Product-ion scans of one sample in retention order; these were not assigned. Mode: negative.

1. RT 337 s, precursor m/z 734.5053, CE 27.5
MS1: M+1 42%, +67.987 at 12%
strong (>30%): 91.9737 734.5026
medium (5-30%): 61.0547 68.0303 78.8879 81.9424 160.8634 730.1013

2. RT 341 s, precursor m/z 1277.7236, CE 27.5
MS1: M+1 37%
strong (>30%): 91.9755 812.4722 1075.9969
medium (5-30%): 96.8763 122.0459 210.0363 227.1189 338.8979 527.7250 547.2704 549.1728

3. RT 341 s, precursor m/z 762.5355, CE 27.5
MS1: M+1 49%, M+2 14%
strong (>30%): 762.5355
medium (5-30%): 91.9755
weak (<5%): 85.8765 130.1387 161.8587 191.0964 722.8668

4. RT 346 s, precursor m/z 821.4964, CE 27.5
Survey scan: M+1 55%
strong (>30%): 91.9755 736.5207
medium (5-30%): 155.9757 207.7960 494.5803 495.5857

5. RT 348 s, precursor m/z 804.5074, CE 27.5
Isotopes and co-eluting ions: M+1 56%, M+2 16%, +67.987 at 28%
strong (>30%): 736.5198

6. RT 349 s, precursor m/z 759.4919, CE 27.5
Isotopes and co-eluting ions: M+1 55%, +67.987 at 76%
strong (>30%): 112.9871
medium (5-30%): 56.0549 89.0856 91.9767 257.7647 276.3420 395.9797 465.6823

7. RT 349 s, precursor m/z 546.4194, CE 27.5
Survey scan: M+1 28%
strong (>30%): 546.4206
medium (5-30%): 91.9749 406.1391
weak (<5%): 117.9164

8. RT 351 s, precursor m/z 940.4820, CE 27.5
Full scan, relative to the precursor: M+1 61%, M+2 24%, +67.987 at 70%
strong (>30%): 736.5209
medium (5-30%): 91.9759 397.1601
weak (<5%): 79.9109 400.1296 452.0630 465.3178

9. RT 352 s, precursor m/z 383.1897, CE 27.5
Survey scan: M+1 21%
strong (>30%): 116.9300 383.1898
medium (5-30%): 99.9268 100.9347 115.9221 371.1887
weak (<5%): 84.9392 91.9741 117.9376 339.1990 353.1798

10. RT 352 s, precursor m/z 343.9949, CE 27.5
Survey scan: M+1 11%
strong (>30%): 256.0153 300.0054 343.9946
medium (5-30%): 91.9743 103.9218 104.9295 146.0401 158.9644 227.9851 245.9953 271.9745 281.3027 285.1332 299.9744

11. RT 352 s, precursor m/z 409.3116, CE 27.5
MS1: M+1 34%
strong (>30%): 409.3115
weak (<5%): 63.0368 91.9778 116.9300 139.9248 141.0645

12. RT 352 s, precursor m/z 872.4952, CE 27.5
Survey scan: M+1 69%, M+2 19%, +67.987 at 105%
strong (>30%): 736.5218
medium (5-30%): 83.0886 86.1123 91.9752 151.8456 205.8864 216.0413 322.9721 426.4991 457.1747

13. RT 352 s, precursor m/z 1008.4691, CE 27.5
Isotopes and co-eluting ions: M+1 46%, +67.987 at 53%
strong (>30%): 736.5182
medium (5-30%): 91.9740 117.9546 176.8376 231.8540 275.7374 368.8506 704.3088 902.0357 949.6466

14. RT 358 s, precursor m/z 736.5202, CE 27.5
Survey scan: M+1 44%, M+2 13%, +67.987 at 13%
strong (>30%): 736.5203
medium (5-30%): 91.9778
weak (<5%): 79.0674 221.9969

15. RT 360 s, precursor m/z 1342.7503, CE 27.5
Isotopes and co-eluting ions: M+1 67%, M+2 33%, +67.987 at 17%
strong (>30%): 120.9246 306.0827 330.0331 364.1373 371.9174 518.9632 597.5427 632.8206 697.9568 1109.6368 1342.7391

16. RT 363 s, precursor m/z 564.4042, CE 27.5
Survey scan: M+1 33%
strong (>30%): 339.3273
medium (5-30%): 50.0023 91.9710 91.9766 160.1593 281.7493 558.8934

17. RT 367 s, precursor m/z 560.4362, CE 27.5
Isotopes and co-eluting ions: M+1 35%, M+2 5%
strong (>30%): 560.4357
medium (5-30%): 62.2733
weak (<5%): 91.9763

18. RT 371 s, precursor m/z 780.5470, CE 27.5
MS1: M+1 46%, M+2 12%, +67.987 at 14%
strong (>30%): 780.5448
medium (5-30%): 91.9721 91.9780 396.1276

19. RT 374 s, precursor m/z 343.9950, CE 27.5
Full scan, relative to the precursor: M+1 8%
strong (>30%): 103.9216 256.0150 300.0044 343.9959
medium (5-30%): 104.9291 126.1171 158.9635 200.1373 215.0489

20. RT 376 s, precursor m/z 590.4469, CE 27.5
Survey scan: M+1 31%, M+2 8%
strong (>30%): 590.4457
medium (5-30%): 91.9730
weak (<5%): 57.0700 453.4335 488.4953 583.9808

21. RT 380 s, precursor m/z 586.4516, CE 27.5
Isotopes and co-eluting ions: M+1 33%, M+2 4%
strong (>30%): 586.4525
medium (5-30%): 91.9727
weak (<5%): 56.9628 96.9648 124.9118 168.0273 546.1142

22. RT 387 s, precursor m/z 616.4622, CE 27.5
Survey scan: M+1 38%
strong (>30%): 350.2372
medium (5-30%): 616.4612
weak (<5%): 91.9747

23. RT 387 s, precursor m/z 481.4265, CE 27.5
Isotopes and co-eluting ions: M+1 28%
strong (>30%): 91.9736 159.1715 471.8033 481.4262
medium (5-30%): 66.0808 73.9379 75.9994 150.9340 259.8409

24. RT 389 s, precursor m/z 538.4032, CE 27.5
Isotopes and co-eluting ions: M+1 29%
strong (>30%): 538.4036
medium (5-30%): 91.9738 109.0292 140.0144 321.3633
weak (<5%): 171.1204

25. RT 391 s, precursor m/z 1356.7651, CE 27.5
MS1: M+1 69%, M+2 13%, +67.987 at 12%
strong (>30%): 184.2140 420.9128 679.1964 847.1194 867.9045 1356.7526

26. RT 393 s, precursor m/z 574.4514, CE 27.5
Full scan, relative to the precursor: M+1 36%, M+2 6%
strong (>30%): 574.4517
medium (5-30%): 63.8307

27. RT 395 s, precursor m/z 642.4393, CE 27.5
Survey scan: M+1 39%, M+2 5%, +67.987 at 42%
strong (>30%): 574.4517
medium (5-30%): 91.9746

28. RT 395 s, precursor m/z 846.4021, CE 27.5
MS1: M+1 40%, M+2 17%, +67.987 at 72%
strong (>30%): 91.9767 574.4535
medium (5-30%): 91.9711 152.0657 189.7863 452.3645 492.0156

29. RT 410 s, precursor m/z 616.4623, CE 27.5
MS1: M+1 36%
strong (>30%): 364.2528
medium (5-30%): 91.9740 350.2366 616.4615

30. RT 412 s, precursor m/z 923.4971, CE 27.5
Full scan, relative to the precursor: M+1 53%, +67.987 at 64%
strong (>30%): 112.9871
medium (5-30%): 91.9724 180.9738
weak (<5%): 91.9784 160.0950 186.8404 310.3205 514.0980 628.7360

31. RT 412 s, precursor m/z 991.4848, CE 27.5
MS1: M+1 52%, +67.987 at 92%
strong (>30%): 112.9872
medium (5-30%): 91.9761 180.9737 248.9607
weak (<5%): 71.0926 78.9582 89.1220 152.8261 238.9218 276.0329 603.0417

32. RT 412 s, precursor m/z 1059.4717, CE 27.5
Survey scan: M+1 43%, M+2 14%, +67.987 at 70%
strong (>30%): 91.9747 112.9871
medium (5-30%): 90.9560 180.9743 248.9615 578.9022 776.7941 801.9772 997.7612

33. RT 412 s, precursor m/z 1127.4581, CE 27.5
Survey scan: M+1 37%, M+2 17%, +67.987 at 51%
strong (>30%): 91.9732 112.9871 248.9605
medium (5-30%): 88.0926 153.8599 180.9748 321.3115 345.3854

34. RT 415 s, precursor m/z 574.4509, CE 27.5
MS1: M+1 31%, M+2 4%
strong (>30%): 574.4514
weak (<5%): 91.9751 208.8073 251.2034 317.3226 365.3838

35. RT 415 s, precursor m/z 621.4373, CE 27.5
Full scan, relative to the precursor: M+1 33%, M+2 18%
strong (>30%): 91.9767 229.0350 562.7598 578.9772
medium (5-30%): 81.1112 164.0326 229.0821 288.3223 356.2611

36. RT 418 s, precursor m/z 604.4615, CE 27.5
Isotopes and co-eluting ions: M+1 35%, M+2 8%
strong (>30%): 604.4620
weak (<5%): 91.9761 298.1227 308.1148 470.1660

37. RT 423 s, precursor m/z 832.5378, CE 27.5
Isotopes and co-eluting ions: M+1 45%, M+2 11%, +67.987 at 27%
strong (>30%): 764.5519
medium (5-30%): 65.0154 91.9746 213.0583 286.7820 303.2337 478.2827 757.3943
weak (<5%): 64.9918

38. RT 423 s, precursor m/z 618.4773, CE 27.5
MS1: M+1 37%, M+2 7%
strong (>30%): 618.4775
medium (5-30%): 364.2530
weak (<5%): 58.0379 60.9485 87.9065 91.9771 186.8292 187.1887 406.2639 506.7832 534.1915

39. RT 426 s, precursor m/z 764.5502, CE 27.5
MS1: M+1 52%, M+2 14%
strong (>30%): 764.5504
medium (5-30%): 84.9543 303.2328
weak (<5%): 69.8825 91.9729 91.9790 93.0018 152.9965 259.2434 278.0085 460.2855 711.3221

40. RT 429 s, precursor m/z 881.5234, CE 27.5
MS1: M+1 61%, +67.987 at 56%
strong (>30%): 112.9871
medium (5-30%): 91.9740 241.0123 279.2330 303.2339 685.5328 862.3214 881.5251
weak (<5%): 152.9975 216.9245 415.2245 520.5908

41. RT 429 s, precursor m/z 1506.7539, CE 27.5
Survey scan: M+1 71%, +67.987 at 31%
strong (>30%): 220.9589 306.0843 368.5937 415.4420 427.7678 1370.7738
medium (5-30%): 105.0543 119.1817 353.1994 441.8283

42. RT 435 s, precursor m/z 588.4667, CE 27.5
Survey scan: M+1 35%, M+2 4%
strong (>30%): 588.4668
medium (5-30%): 91.9779
weak (<5%): 104.8704 116.0254 136.8772 274.1069 502.7250

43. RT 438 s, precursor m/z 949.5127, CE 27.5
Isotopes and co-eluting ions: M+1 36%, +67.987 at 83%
strong (>30%): 91.9761 112.9872
medium (5-30%): 274.9282 388.3431

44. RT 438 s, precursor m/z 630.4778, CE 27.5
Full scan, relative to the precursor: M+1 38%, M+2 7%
strong (>30%): 364.2528
medium (5-30%): 91.9762 630.4766
weak (<5%): 378.2672 448.9673

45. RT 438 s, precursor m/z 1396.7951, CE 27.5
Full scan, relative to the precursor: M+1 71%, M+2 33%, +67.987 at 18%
strong (>30%): 225.1624 306.0818 403.7480 580.9822 638.7718 648.0352 654.4267 752.2443 1089.7108 1119.8394 1201.5840 1396.7882

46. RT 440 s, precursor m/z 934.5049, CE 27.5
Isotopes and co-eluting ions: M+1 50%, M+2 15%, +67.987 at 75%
strong (>30%): 112.9873
medium (5-30%): 91.9729 108.9208 123.8784 140.9801 207.9075 221.9753

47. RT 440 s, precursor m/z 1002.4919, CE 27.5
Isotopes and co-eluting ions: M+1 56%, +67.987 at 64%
strong (>30%): 91.9736 112.9872
medium (5-30%): 276.0162 388.3377 522.4436 779.2463 836.5548 963.1631

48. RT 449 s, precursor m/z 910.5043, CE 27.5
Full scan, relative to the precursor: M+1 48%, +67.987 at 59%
strong (>30%): 112.9872
medium (5-30%): 81.9601 91.9719 91.9772 400.8746 554.6199 688.5892
weak (<5%): 66.0932 112.1150 238.0620 272.8606

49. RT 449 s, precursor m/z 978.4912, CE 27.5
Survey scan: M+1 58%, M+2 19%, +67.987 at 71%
strong (>30%): 112.9869
medium (5-30%): 91.9748 145.8203 169.1975 380.3291 464.0453 622.6806 722.5127 735.0330 859.1425
weak (<5%): 265.1975

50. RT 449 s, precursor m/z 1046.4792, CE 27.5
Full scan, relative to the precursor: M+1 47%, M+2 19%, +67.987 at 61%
strong (>30%): 91.9772 112.9871
medium (5-30%): 120.0510 171.8306 178.9996 180.9744 186.1917 337.9825 381.9962 523.6100 530.8325 538.6855 778.1780 999.6971

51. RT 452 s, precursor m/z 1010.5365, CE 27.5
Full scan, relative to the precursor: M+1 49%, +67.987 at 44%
strong (>30%): 91.9762 112.9873
medium (5-30%): 180.1968 408.8929 596.5774 658.1522 668.2928 946.9888

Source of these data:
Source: Mus musculus
MS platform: Thermo Q Exactive Orbitrap
Study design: Mice on different diets (control, high-fat diet, linoleic acid-enriched diet) were treated with dimethyl fumarate or vehicle in an EAE model of multiple sclerosis. Plasma lipidomics tests how diet changes the response to dimethyl fumarate.
This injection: medium: linoleic acid-enriched diet; material: blood plasma; treatment: dimethyl fumarate; diet: LA; sample source: Plasma
Dataset: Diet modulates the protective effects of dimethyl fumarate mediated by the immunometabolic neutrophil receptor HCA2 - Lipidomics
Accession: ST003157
